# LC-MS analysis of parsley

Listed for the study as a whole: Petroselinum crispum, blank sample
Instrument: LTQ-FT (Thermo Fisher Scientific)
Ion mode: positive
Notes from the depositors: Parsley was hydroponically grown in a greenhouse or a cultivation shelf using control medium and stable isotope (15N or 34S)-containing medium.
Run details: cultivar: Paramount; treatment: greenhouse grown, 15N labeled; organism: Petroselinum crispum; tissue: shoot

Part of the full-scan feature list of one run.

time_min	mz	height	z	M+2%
27.86	321.0945	6.8e4	1	7
27.86	603.2254	2.8e4	1	-
27.86	305.1204	2.3e4	1	-
27.89	449.2145	4.2e4	1	-
27.93	351.0872	7.9e4	-	-
28.03	427.1263	6.2e4	1	-
28.03	445.1367	3.4e4	1	16
28.03	665.1775	2.1e4	1	-
28.10	282.1546	3.4e4	1	-
28.13	267.1437	2.4e4	-	-
28.13	284.1702	2.1e4	1	-
28.37	363.1646	8.5e4	1	-
28.37	380.1913	4.2e4	1	15
28.44	394.1706	3.0e4	1	-
28.61	466.1915	1.0e5	1	-
28.64	615.2408	2.4e4	1	-
28.68	379.1572	5.2e4	1	-
28.68	357.1753	3.8e4	1	-
28.71	432.2072	6.0e4	1	-
28.71	330.9984	3.3e4	-	-
28.74	354.2119	2.5e4	1	-
28.78	512.2333	4.0e4	1	-
28.81	354.2119	4.6e4	1	-
28.95	416.2122	2.4e4	-	-
28.98	372.1861	6.8e4	1	-
28.98	399.1858	3.6e4	1	-
28.98	521.2355	2.2e4	1	-
29.02	457.1911	3.1e4	1	11
29.08	320.1338	3.3e4	1	-
29.08	342.2119	2.7e4	1	-
29.22	364.1962	2.5e4	-	-
29.22	513.2456	2.5e4	-	-
29.25	601.2101	3.2e4	1	-
29.25	580.2807	2.6e4	1	-
29.32	428.1759	2.5e4	1	-
29.35	167.0827	2.6e4	-	-
29.56	531.2562	7.0e4	1	-
29.60	623.2668	2.2e4	1	-
29.63	167.0827	8.7e4	1	-
29.63	167.0832	6.7e4	1	-
29.63	595.2721	5.3e4	1	-
29.63	577.2253	4.1e4	1	-
29.63	335.1100	3.6e4	-	-
29.63	527.2250	2.7e4	1	27
29.63	581.5987	2.3e4	-	-
29.63	571.2875	2.2e4	1	-
29.63	526.2105	2.1e4	-	-
29.66	617.2563	3.2e4	1	-
29.66	380.1912	2.3e4	1	-
29.66	581.6211	2.2e4	-	-
29.70	663.2984	4.6e4	1	-
29.70	549.2434	2.8e4	1	-
29.70	491.2249	2.5e4	1	-
29.73	383.1676	4.6e4	1	-
29.73	519.2198	2.5e4	1	-
29.73	521.2356	2.4e4	1	-
29.80	334.1494	6.6e4	1	-
29.87	446.2228	2.2e4	1	-
29.90	777.1573	4.1e4	-	-
29.90	342.2120	3.7e4	1	-
30.00	372.1862	3.7e4	1	-
30.00	286.1315	3.3e4	-	-
30.04	325.1311	2.9e4	1	-
30.04	503.1921	2.7e4	1	-
30.07	352.1964	2.1e4	1	-
30.14	545.1895	2.1e4	-	-
30.18	370.1706	5.2e4	-	-
30.18	335.1334	2.2e4	1	-
30.28	581.6458	2.4e4	-	-
30.28	526.2515	2.3e4	-	-
30.35	446.2230	2.9e4	-	-
30.35	580.2263	2.4e4	1	-
30.35	701.3590	2.3e4	1	-
30.38	532.2233	4.7e4	1	-
30.41	729.3302	2.1e4	1	-
30.45	418.1738	4.3e4	1	-
30.45	746.3803	3.4e4	1	-
30.48	497.2226	6.0e4	-	-
30.48	401.1472	3.8e4	1	-
30.55	372.2226	9.5e4	1	-
30.58	581.6291	2.6e4	-	-
30.58	526.2374	2.4e4	-	-
30.58	650.0573	2.4e4	-	-
30.61	327.1648	5.4e4	1	-
30.64	423.1835	8.7e4	1	-
30.64	401.2015	7.1e4	1	-
30.64	482.2230	4.3e4	1	-
30.67	365.1206	4.2e4	-	-
30.67	221.1150	4.1e4	1	-
30.67	514.2492	4.1e4	1	-
30.67	479.2120	2.3e4	1	-
30.70	624.3070	2.4e4	-	-
30.70	328.1600	2.2e4	1	-
30.76	450.1604	4.4e4	1	-
30.76	347.1698	3.7e4	1	-
30.76	882.2859	2.6e4	1	-
30.80	221.1149	6.0e4	1	-
30.80	478.2492	2.8e4	1	-
30.87	476.2334	7.2e4	1	-
30.87	746.2346	4.4e4	1	7
30.87	504.2648	3.8e4	1	-
30.87	497.1628	3.2e4	1	-
30.87	468.2073	2.7e4	1	-
30.97	428.2123	2.4e4	1	-
31.01	370.1706	4.0e4	1	-
31.01	310.1858	2.2e4	1	-
31.04	309.1722	2.2e4	1	-
31.08	425.2015	2.4e4	-	-
31.11	492.2648	2.8e4	1	-
31.18	368.2277	5.6e4	1	-
31.25	364.1599	5.9e4	1	-
31.36	506.1865	6.0e4	1	-
31.43	413.2013	6.1e4	1	-
31.43	430.2280	2.6e4	1	-
31.49	339.0920	2.8e4	-	-
31.56	547.2183	5.6e4	1	5
31.63	314.1808	4.9e4	1	-
31.63	342.2120	4.8e4	1	-
31.75	505.2042	2.5e4	1	-
31.96	668.3331	4.9e4	1	8
32.03	480.1709	5.3e4	1	-
32.03	466.1553	4.6e4	1	-
32.03	368.1913	2.5e4	1	-
32.10	339.2013	2.4e4	1	-
32.17	625.1925	4.3e4	1	-
32.17	413.2016	2.3e4	-	-
32.24	369.1575	4.3e4	1	-
32.24	323.1700	3.6e4	1	-
32.24	404.1946	2.1e4	-	-
32.27	414.1968	2.5e4	1	-
32.31	462.2455	3.9e4	-	-
32.31	283.1751	2.4e4	1	-
32.31	382.2071	2.2e4	1	-
32.31	581.6251	2.1e4	-	-
32.34	467.2097	6.9e4	-	-
32.34	526.2349	2.1e4	-	-
32.37	548.1642	4.1e4	1	-
32.37	624.2529	3.4e4	-	-
32.44	496.2386	4.6e4	1	-
32.50	411.1344	9.0e4	1	6
32.50	477.1239	2.4e4	1	-
32.63	347.1698	3.1e4	-	-
32.63	386.1656	2.5e4	1	-
32.63	486.2022	2.3e4	1	94
32.63	480.2437	2.3e4	1	-
32.69	487.1992	9.5e4	1	-
32.73	468.2075	8.6e4	-	-
32.76	433.1703	2.1e4	-	-
32.80	371.1911	9.8e4	1	-
32.83	347.1700	9.6e4	1	-
32.83	526.2456	2.4e4	-	-
32.83	650.0621	2.3e4	-	-
32.87	693.3330	1.1e5	1	6
32.87	710.3596	8.9e4	1	-
32.87	724.3022	4.6e4	1	-
32.87	498.2545	4.2e4	1	-
32.90	611.1606	6.0e4	1	6
32.90	385.1258	2.4e4	1	-
32.93	525.2179	3.6e4	-	-
32.93	715.3149	3.0e4	1	9
32.96	542.2444	2.2e4	-	-
32.99	591.2447	3.1e4	1	-
33.03	738.2452	2.5e4	1	-
33.09	270.1546	8.9e4	1	-
33.09	520.1659	4.9e4	1	-
33.09	536.2909	2.6e4	1	-
33.09	253.1280	2.2e4	1	-
33.13	355.1152	2.8e4	1	-
33.13	712.3595	2.1e4	1	-
33.16	298.1859	6.3e4	1	-
33.20	253.1282	2.3e4	1	-
33.20	183.0860	2.1e4	-	-
33.23	471.2069	3.5e4	1	-
33.30	419.1236	8.8e4	1	-
33.30	378.1756	2.7e4	1	-
33.37	339.0921	4.5e4	1	-
33.37	309.1625	4.0e4	1	-
33.37	498.2179	2.8e4	-	-
33.40	866.3491	2.7e4	1	13
33.44	299.1748	3.2e4	-	-
33.44	886.3595	2.6e4	2	-
33.44	525.2178	2.5e4	-	-
33.48	498.2544	4.1e4	1	-
33.48	481.1914	3.7e4	1	-
33.48	438.1968	3.4e4	1	-
33.48	542.2442	2.4e4	1	-
33.51	386.2019	5.1e4	1	-
33.51	505.1810	3.7e4	1	-
33.54	512.2335	2.2e4	1	-
33.61	396.1863	3.2e4	1	-
33.61	361.1492	3.1e4	1	-
33.61	440.2124	2.2e4	1	-
33.61	379.1598	2.2e4	1	-
33.68	366.2121	7.2e4	1	-
33.68	490.2858	2.6e4	1	-
33.78	462.2545	1.0e5	1	-
33.81	511.2361	6.5e4	1	-
33.81	668.2793	2.3e4	1	-
33.92	380.1914	3.5e4	1	-
33.92	433.1704	2.9e4	1	-
33.92	483.1839	2.4e4	1	-
33.95	882.3605	8.0e4	1	12
33.95	774.3753	3.0e4	1	-
33.99	279.1981	2.9e4	1	-
34.05	639.2543	1.0e5	1	7
34.05	318.1546	5.3e4	1	-
34.11	635.2709	4.2e4	1	-
34.11	531.2696	4.0e4	1	-
34.11	555.2696	3.0e4	1	-
34.11	293.1547	2.2e4	-	-
34.14	507.2120	5.7e4	1	-
34.21	413.1835	1.1e5	1	-
34.21	773.2133	4.9e4	1	-
34.25	453.1761	1.0e5	1	-
34.25	639.2180	5.4e4	1	-
34.25	557.2488	3.3e4	1	-
34.25	553.2538	2.3e4	1	-
34.28	569.2489	6.7e4	1	-
34.28	591.2002	2.3e4	1	-
34.32	587.2595	6.9e4	1	-
34.32	557.2851	4.4e4	1	-
34.32	625.2025	2.8e4	1	-
34.32	656.2679	2.8e4	-	-
34.35	398.2020	4.5e4	1	-
34.35	595.1919	2.2e4	1	-
34.38	819.2604	2.8e4	1	-
34.38	452.1841	2.2e4	-	-
34.42	483.2436	1.1e5	1	-
34.42	580.3177	4.2e4	1	-
34.45	415.1598	9.4e4	1	-
34.45	500.2703	2.6e4	1	-
34.48	529.2493	6.3e4	1	-
34.48	433.1705	3.8e4	1	-
34.48	489.1369	3.0e4	1	-
34.48	918.3817	2.7e4	1	-
34.48	581.6354	2.3e4	-	-
34.48	650.0619	2.2e4	-	-
34.51	546.2760	3.1e4	1	-
34.51	450.1606	2.8e4	1	-
34.51	397.1493	2.2e4	1	-
34.54	498.2185	3.5e4	1	-
34.60	581.6259	3.1e4	-	-
34.60	650.0502	2.7e4	-	-
34.60	613.9370	2.1e4	-	-
34.63	526.2340	2.8e4	-	-
34.63	613.1600	2.4e4	1	-
34.66	253.1647	7.4e4	1	-
34.66	1076.3474	4.3e4	1	14
34.66	581.6164	3.2e4	-	-
34.66	650.0385	2.9e4	-	-
34.66	432.2522	2.9e4	1	68
34.66	613.9247	2.3e4	-	-
34.66	690.6662	2.2e4	-	-
34.69	300.2017	4.7e4	-	-
34.72	496.2028	4.4e4	1	-
34.72	558.2396	2.8e4	1	-
34.72	466.1800	2.2e4	-	-
34.76	374.2386	7.0e4	1	-
34.76	538.1770	2.8e4	-	-
34.76	984.3208	2.2e4	-	-
34.79	464.1675	4.5e4	1	11
34.79	581.6329	2.8e4	-	-
34.79	447.1499	2.8e4	-	-
34.83	321.0817	4.2e4	1	-
34.83	832.3450	3.7e4	1	-
34.83	526.2246	2.6e4	-	-
34.83	677.1776	2.5e4	1	-
34.86	506.1871	5.9e4	-	-
34.86	785.2354	3.3e4	1	-
34.86	900.3719	2.7e4	1	-
34.86	485.1058	2.6e4	-	-
34.89	485.2384	3.8e4	1	-
34.92	610.3284	2.4e4	1	-
34.96	812.3552	7.7e4	1	6
34.96	394.2436	3.9e4	1	-
34.96	627.1562	2.3e4	1	-
34.99	483.2073	4.4e4	-	-
34.99	507.2074	3.8e4	-	-
34.99	526.2389	2.6e4	-	-
35.02	714.3907	7.6e4	1	-
35.02	661.3433	5.5e4	1	-
35.02	704.2977	4.2e4	1	-
35.02	679.3539	3.9e4	1	-
35.02	331.1751	2.6e4	1	-
35.02	480.2077	2.2e4	1	-
35.05	803.2242	8.6e4	1	9
35.05	522.2184	3.2e4	1	-
35.05	650.0354	2.4e4	-	-
35.05	342.2120	2.3e4	-	-
35.09	433.1705	7.7e4	1	-
35.09	415.1598	4.1e4	1	-
35.15	571.2364	1.1e5	1	7
35.15	578.3383	9.6e4	1	-
35.15	533.2803	7.6e4	1	-
35.15	512.2701	4.6e4	1	-
35.15	436.1814	3.3e4	1	-
35.15	550.2944	3.2e4	1	-
35.15	555.2625	2.7e4	1	-
35.15	495.2436	2.5e4	1	-
35.15	364.1601	2.5e4	-	-
35.18	331.1023	2.4e4	1	-
35.25	319.1363	2.4e4	-	-
35.28	342.2121	9.1e4	1	-
35.28	335.1101	4.0e4	1	-
35.28	388.2176	3.5e4	-	-
35.31	297.1543	6.0e4	1	-
35.31	698.2504	2.5e4	1	-
35.35	357.1596	5.9e4	1	-
35.35	485.2593	3.1e4	-	-
35.41	527.2101	3.0e4	1	-
35.41	566.2444	2.2e4	1	-
35.45	618.2029	3.7e4	1	-
35.45	534.3120	2.5e4	-	-
35.51	581.6126	2.6e4	-	-
35.51	526.2226	2.5e4	-	-
35.54	353.1958	7.5e4	1	-
35.54	493.2421	2.9e4	-	-
35.54	439.1994	2.7e4	1	-
35.54	736.2300	2.5e4	1	-
35.54	497.2748	2.2e4	1	-
35.57	649.2916	5.9e4	1	-
35.57	436.1450	4.4e4	-	-
35.57	265.0919	3.6e4	1	-
35.57	642.2606	3.4e4	1	-
35.61	325.1493	4.6e4	1	-
35.61	666.3183	2.1e4	1	-
35.64	518.0353	3.5e4	-	-
35.64	513.0564	2.3e4	-	-
35.64	624.3438	2.3e4	1	-
35.68	443.1712	2.9e4	1	-
35.75	567.2236	2.3e4	1	-
35.78	454.2282	4.6e4	1	-
35.82	536.1973	3.0e4	-	-
35.82	536.1608	2.5e4	-	-
35.85	485.2593	3.3e4	1	-
35.89	580.1873	5.0e4	1	-
35.89	300.2016	2.2e4	-	-
35.92	444.2075	7.3e4	1	-
35.92	558.2392	3.2e4	1	-
35.96	467.1547	4.6e4	1	-
35.96	382.1707	2.6e4	1	-
35.99	367.1317	3.4e4	-	-
35.99	183.0862	2.2e4	-	-
36.02	443.1397	7.4e4	1	5
36.02	363.1204	2.4e4	1	-
36.06	456.2439	2.2e4	-	-
36.09	476.1763	7.9e4	1	-
36.09	524.2340	3.5e4	1	-
36.09	439.2175	3.5e4	1	-
36.09	803.2245	2.2e4	1	-
36.12	399.1650	7.5e4	1	-
36.12	434.2021	6.7e4	1	-
36.15	963.2772	3.5e4	1	23
36.15	743.2036	2.2e4	1	-
36.18	526.2385	3.2e4	-	-
36.18	295.1020	2.4e4	-	-
36.21	418.2649	1.0e5	1	-
36.21	485.2595	3.3e4	-	-
36.21	650.0544	2.8e4	-	-
36.21	401.2382	2.3e4	-	-
36.21	480.4800	2.2e4	-	-
36.24	312.1654	7.7e4	1	-
36.24	481.2258	7.4e4	1	-
36.24	581.6306	3.3e4	-	-
36.24	690.6787	2.2e4	-	-
36.28	692.3342	6.7e4	1	-
36.28	507.2074	3.5e4	-	-
36.28	542.2447	3.4e4	1	-
36.31	621.3382	4.5e4	1	-
36.31	577.3071	4.2e4	1	-
36.31	581.6206	3.0e4	-	-
36.31	622.3649	2.9e4	1	-
36.31	615.2626	2.8e4	1	-
36.31	526.2289	2.7e4	-	-
36.31	613.9317	2.3e4	-	-
36.34	543.2702	4.2e4	1	-
36.36	496.2391	6.3e4	1	-
36.36	502.2497	5.6e4	1	-
36.36	613.9425	2.4e4	-	-
36.42	372.2591	1.0e5	1	-
36.42	365.1572	5.6e4	1	-
36.42	506.1871	2.2e4	1	-
36.45	501.2593	2.3e4	1	-
36.51	523.2025	5.6e4	1	-
36.54	489.2018	2.4e4	-	-
36.57	476.1764	6.5e4	-	-
36.61	526.2481	4.9e4	1	-
36.61	581.6338	3.0e4	-	-
36.61	389.2172	2.2e4	-	-
36.61	613.9470	2.2e4	-	-
36.64	804.3292	7.1e4	1	-
36.64	650.0599	2.5e4	-	-
36.67	802.2770	3.1e4	1	-
36.70	526.2499	4.5e4	-	-
36.70	521.2597	2.7e4	1	-
36.70	474.2183	2.4e4	1	-
36.74	541.2290	7.0e4	1	-
36.74	483.2260	4.8e4	1	-
36.74	344.1270	2.7e4	-	-
36.77	501.2366	7.8e4	1	-
